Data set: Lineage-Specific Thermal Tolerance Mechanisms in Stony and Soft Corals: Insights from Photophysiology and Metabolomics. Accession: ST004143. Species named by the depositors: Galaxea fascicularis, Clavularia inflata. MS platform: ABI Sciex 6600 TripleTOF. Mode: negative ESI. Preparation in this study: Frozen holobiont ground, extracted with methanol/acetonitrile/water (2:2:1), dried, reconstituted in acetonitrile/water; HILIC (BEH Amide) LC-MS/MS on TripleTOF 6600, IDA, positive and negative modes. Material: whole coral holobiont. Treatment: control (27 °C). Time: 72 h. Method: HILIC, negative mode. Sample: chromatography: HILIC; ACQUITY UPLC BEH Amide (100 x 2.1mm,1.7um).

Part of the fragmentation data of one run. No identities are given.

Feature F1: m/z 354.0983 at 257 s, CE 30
DOMINANT [>50%]	61.9912 / 130.0903

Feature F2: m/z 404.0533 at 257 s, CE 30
DOMINANT [>50%]	130.0867 / 225.1382
MAJOR [20-50%]	59.0165
MINOR [5-20%]	258.9395

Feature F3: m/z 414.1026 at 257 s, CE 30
DOMINANT [>50%]	272.0995
MAJOR [20-50%]	186.1234 / 201.0164 / 212.0714 / 325.9737
MINOR [5-20%]	59.0113 / 130.0870

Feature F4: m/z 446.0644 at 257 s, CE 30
DOMINANT [>50%]	288.0763
MINOR [5-20%]	130.0878 / 217.0030 / 446.0706
TRACE [<5%]	96.0108 / 292.9709

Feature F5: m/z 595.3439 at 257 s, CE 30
DOMINANT [>50%]	595.3430
MINOR [5-20%]	412.2602
TRACE [<5%]	130.0830 / 296.1578

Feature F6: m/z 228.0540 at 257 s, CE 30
DOMINANT [>50%]	130.0913

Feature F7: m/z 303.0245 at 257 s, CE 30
DOMINANT [>50%]	59.0135 / 159.0037 / 159.0188 / 161.0104
MAJOR [20-50%]	161.0211
MINOR [5-20%]	124.0369

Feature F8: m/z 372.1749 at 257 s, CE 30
DOMINANT [>50%]	143.0862 / 184.0986 / 187.0722 / 372.1786
MAJOR [20-50%]	98.0268 / 130.0487 / 202.1102 / 212.0939 / 214.1169
MINOR [5-20%]	59.0146 / 61.9882 / 125.0784 / 183.0700 / 212.0724 / 272.1016

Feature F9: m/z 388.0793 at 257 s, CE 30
DOMINANT [>50%]	212.0773 / 256.9848 / 284.9772
MINOR [5-20%]	59.0173 / 61.9937

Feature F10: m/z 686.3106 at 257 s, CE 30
DOMINANT [>50%]	642.2682 / 642.2949
MAJOR [20-50%]	130.0878

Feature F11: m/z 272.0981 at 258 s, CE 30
DOMINANT [>50%]	130.0871
MINOR [5-20%]	61.9887 / 212.0836

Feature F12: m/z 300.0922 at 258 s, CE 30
DOMINANT [>50%]	210.0622
MAJOR [20-50%]	218.0008

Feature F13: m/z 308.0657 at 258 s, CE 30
DOMINANT [>50%]	158.9683

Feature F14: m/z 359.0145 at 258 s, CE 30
DOMINANT [>50%]	217.0029
MAJOR [20-50%]	59.0142 / 173.0094
MINOR [5-20%]	156.9814 / 157.0327 / 201.0266
TRACE [<5%]	130.0871 / 174.9947 / 258.9756

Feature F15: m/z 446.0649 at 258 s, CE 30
DOMINANT [>50%]	288.0746
MAJOR [20-50%]	216.9995
MINOR [5-20%]	59.0113 / 130.0853 / 228.0600

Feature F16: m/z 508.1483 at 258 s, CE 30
DOMINANT [>50%]	241.0765
MINOR [5-20%]	141.0190 / 197.0876 / 223.0657 / 383.0995
TRACE [<5%]	111.0069 / 113.0185 / 130.0892 / 182.0641 / 323.0841 / 339.1226 / 472.0180

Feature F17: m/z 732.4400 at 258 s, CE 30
DOMINANT [>50%]	732.4445
TRACE [<5%]	61.9904

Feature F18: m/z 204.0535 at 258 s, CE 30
DOMINANT [>50%]	59.0143 / 60.0174 / 61.9887
MINOR [5-20%]	56.9666

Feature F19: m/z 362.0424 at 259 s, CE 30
DOMINANT [>50%]	59.0136 / 173.0131 / 218.0080 / 230.9519 / 258.9429
MAJOR [20-50%]	130.0902 / 217.0053 / 219.0172 / 272.9633
MINOR [5-20%]	61.9865 / 203.0199 / 283.0226

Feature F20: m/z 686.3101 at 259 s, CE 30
DOMINANT [>50%]	642.2812
MINOR [5-20%]	130.0926 / 612.3477 / 686.3012

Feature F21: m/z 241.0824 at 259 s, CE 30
DOMINANT [>50%]	59.0137 / 99.9484 / 115.0280

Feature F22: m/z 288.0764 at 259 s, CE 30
DOMINANT [>50%]	130.0877

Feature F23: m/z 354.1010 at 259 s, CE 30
DOMINANT [>50%]	130.0864 / 176.9737 / 272.1095
MAJOR [20-50%]	272.1024

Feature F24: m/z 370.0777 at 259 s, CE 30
DOMINANT [>50%]	288.0776
MAJOR [20-50%]	130.0849
MINOR [5-20%]	130.0929 / 139.0903 / 228.0428

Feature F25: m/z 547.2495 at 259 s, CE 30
DOMINANT [>50%]	517.2385
MAJOR [20-50%]	529.2534
MINOR [5-20%]	503.2374

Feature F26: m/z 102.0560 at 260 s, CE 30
DOMINANT [>50%]	42.0004

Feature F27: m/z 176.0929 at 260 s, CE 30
DOMINANT [>50%]	59.0145

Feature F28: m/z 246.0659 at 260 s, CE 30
DOMINANT [>50%]	59.0137
MAJOR [20-50%]	98.9760

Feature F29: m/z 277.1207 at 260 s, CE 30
DOMINANT [>50%]	59.0143 / 116.0250
MAJOR [20-50%]	61.9882 / 216.9735

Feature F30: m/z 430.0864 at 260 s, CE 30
DOMINANT [>50%]	288.0755
MAJOR [20-50%]	59.0135 / 130.0892 / 272.1006 / 287.1634 / 288.0987

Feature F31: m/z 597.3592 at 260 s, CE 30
DOMINANT [>50%]	597.3525
MAJOR [20-50%]	597.3212

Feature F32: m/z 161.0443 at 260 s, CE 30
DOMINANT [>50%]	71.0136

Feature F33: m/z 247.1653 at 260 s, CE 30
DOMINANT [>50%]	130.0875

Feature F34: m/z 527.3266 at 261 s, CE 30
DOMINANT [>50%]	176.0919
MAJOR [20-50%]	59.0142

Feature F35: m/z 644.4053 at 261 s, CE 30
DOMINANT [>50%]	176.0920
MINOR [5-20%]	59.0139
TRACE [<5%]	293.1740

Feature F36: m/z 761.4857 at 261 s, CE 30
DOMINANT [>50%]	176.0926
MINOR [5-20%]	293.1762
TRACE [<5%]	59.0147

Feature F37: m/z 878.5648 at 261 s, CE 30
DOMINANT [>50%]	176.0926
MAJOR [20-50%]	293.1725
MINOR [5-20%]	410.2488
TRACE [<5%]	527.3117 / 527.3336

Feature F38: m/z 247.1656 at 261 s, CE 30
DOMINANT [>50%]	130.0873

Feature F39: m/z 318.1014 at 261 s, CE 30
DOMINANT [>50%]	59.0140 / 201.0269
MAJOR [20-50%]	157.0342

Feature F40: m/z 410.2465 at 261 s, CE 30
DOMINANT [>50%]	59.0137
MINOR [5-20%]	176.0912
TRACE [<5%]	176.0991

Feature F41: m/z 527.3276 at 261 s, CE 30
DOMINANT [>50%]	176.0916
MAJOR [20-50%]	59.0145

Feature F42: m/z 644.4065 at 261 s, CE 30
DOMINANT [>50%]	176.0922
MINOR [5-20%]	59.0146

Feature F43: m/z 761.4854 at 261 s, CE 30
DOMINANT [>50%]	176.0925
MINOR [5-20%]	293.1705
TRACE [<5%]	59.0139

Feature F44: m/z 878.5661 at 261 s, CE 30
DOMINANT [>50%]	176.0922 / 293.1716
MINOR [5-20%]	410.2523 / 527.3256

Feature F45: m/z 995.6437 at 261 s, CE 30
DOMINANT [>50%]	176.0927 / 293.1727 / 527.3300
MAJOR [20-50%]	410.2482
MINOR [5-20%]	644.4091
TRACE [<5%]	644.3752 / 761.4827

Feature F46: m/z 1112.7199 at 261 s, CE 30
DOMINANT [>50%]	527.3284 / 644.4136 / 761.4865
MAJOR [20-50%]	293.1761
MINOR [5-20%]	176.0934 / 410.2483 / 878.5376 / 878.5739

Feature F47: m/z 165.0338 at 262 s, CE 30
DOMINANT [>50%]	79.9577

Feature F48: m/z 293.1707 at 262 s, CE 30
DOMINANT [>50%]	59.0143

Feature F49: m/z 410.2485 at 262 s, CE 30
DOMINANT [>50%]	59.0144
MINOR [5-20%]	176.0894
TRACE [<5%]	102.0558

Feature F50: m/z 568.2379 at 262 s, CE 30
DOMINANT [>50%]	217.0018

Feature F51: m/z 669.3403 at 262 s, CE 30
DOMINANT [>50%]	201.0252
